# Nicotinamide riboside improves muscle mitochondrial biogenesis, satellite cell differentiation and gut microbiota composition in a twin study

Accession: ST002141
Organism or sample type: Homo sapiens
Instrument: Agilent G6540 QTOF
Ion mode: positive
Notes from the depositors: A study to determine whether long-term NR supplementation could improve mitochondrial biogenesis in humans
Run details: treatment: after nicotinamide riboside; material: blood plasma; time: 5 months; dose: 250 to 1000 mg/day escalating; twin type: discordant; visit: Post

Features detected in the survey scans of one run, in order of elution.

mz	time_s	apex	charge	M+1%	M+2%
288.290	235	1.9e3	-	-	-
425.366	235	7.4e2	-	-	-
234.222	235	7.0e2	-	-	-
251.154	235	5.2e2	-	-	-
89.059	235	3.7e2	-	-	-
540.447	236	1.5e3	1	30	-
336.317	236	7.9e2	-	-	-
237.233	236	7.7e2	-	-	-
378.326	236	6.9e2	-	-	-
243.135	236	5.4e2	-	-	-
159.112	236	3.8e2	-	-	-
716.544	236	3.8e2	-	-	-
428.338	236	8.7e2	-	-	-
282.280	236	7.9e2	-	-	-
272.234	236	5.4e2	-	-	-
262.253	236	5.1e2	-	-	-
294.254	236	5.0e2	-	-	-
372.274	236	4.5e2	-	-	-
422.350	236	3.9e2	-	-	-
614.484	237	1.3e3	-	-	-
537.535	237	1.2e3	-	-	-
316.322	237	7.9e2	-	-	-
440.382	237	5.2e2	-	-	-
222.114	237	4.6e2	-	-	-
701.402	237	4.1e2	-	-	-
336.311	238	9.8e2	-	-	-
428.383	238	5.7e2	-	-	-
243.206	238	5.4e2	-	-	-
280.239	238	5.4e2	-	-	-
347.312	238	4.4e2	-	-	-
394.315	238	4.0e2	-	-	-
141.066	238	7.4e2	-	-	-
541.452	238	7.4e2	-	-	-
203.064	238	6.7e2	-	-	-
285.297	238	6.6e2	-	-	-
122.062	238	6.2e2	-	-	-
172.098	238	5.6e2	-	-	-
169.134	238	4.1e2	-	-	-
352.319	238	4.1e2	-	-	-
358.092	239	6.6e2	-	-	-
109.076	239	6.2e2	-	-	-
319.283	239	4.9e2	-	-	-
311.314	240	1.1e3	-	-	-
453.398	240	7.5e2	-	-	-
146.117	240	6.2e2	-	-	-
392.289	240	5.4e2	-	-	-
547.398	240	4.1e2	-	-	-
266.223	240	8.8e2	-	-	-
157.170	240	5.8e2	-	-	-
251.157	240	5.8e2	-	-	-
359.124	240	4.0e2	-	-	-
309.225	240	3.9e2	-	-	-
227.171	241	1.2e3	-	-	-
615.487	241	7.5e2	-	-	-
300.201	241	7.0e2	-	-	-
145.076	241	4.2e2	-	-	-
131.162	241	4.1e2	-	-	-
226.160	241	1.5e3	-	-	-
337.144	241	7.0e2	-	-	-
80.948	241	5.7e2	-	-	-
234.096	241	5.1e2	-	-	-
428.386	241	4.6e2	-	-	-
298.247	241	4.0e2	-	-	-
199.128	242	7.1e2	-	-	-
453.346	242	4.2e2	-	-	-
708.494	242	4.1e2	-	-	-
209.162	242	3.8e2	-	-	-
391.340	243	7.7e2	-	-	-
702.535	243	5.5e2	-	-	-
223.216	243	5.3e2	-	-	-
150.111	243	4.7e2	-	-	-
484.407	243	4.1e2	-	-	-
210.159	243	5.9e2	-	-	-
688.519	244	4.3e2	-	-	-
347.314	244	4.2e2	-	-	-
145.985	244	6.0e2	-	-	-
267.227	244	3.9e2	-	-	-
541.449	245	5.7e2	-	-	-
118.439	246	4.0e2	-	-	-
179.004	246	1.1e3	-	-	-
227.210	246	5.4e2	-	-	-
153.139	246	4.3e2	-	-	-
158.067	247	4.4e2	-	-	-
208.133	247	3.9e2	-	-	-
181.169	247	3.9e2	-	-	-
497.423	247	7.0e2	-	-	-
199.181	247	5.2e2	-	-	-
746.562	247	4.5e2	-	-	-
227.175	249	1.3e3	-	-	-
152.071	249	7.3e2	-	-	-
391.344	249	6.5e2	-	-	-
309.224	249	4.5e2	-	-	-
242.222	249	6.9e2	-	-	-
243.136	249	4.9e2	-	-	-
238.190	249	4.0e2	-	-	-
175.071	250	1.4e3	-	-	-
237.171	250	7.4e2	-	-	-
226.179	250	7.0e2	-	-	-
114.091	250	3.8e2	-	-	-
282.279	251	5.8e2	-	-	-
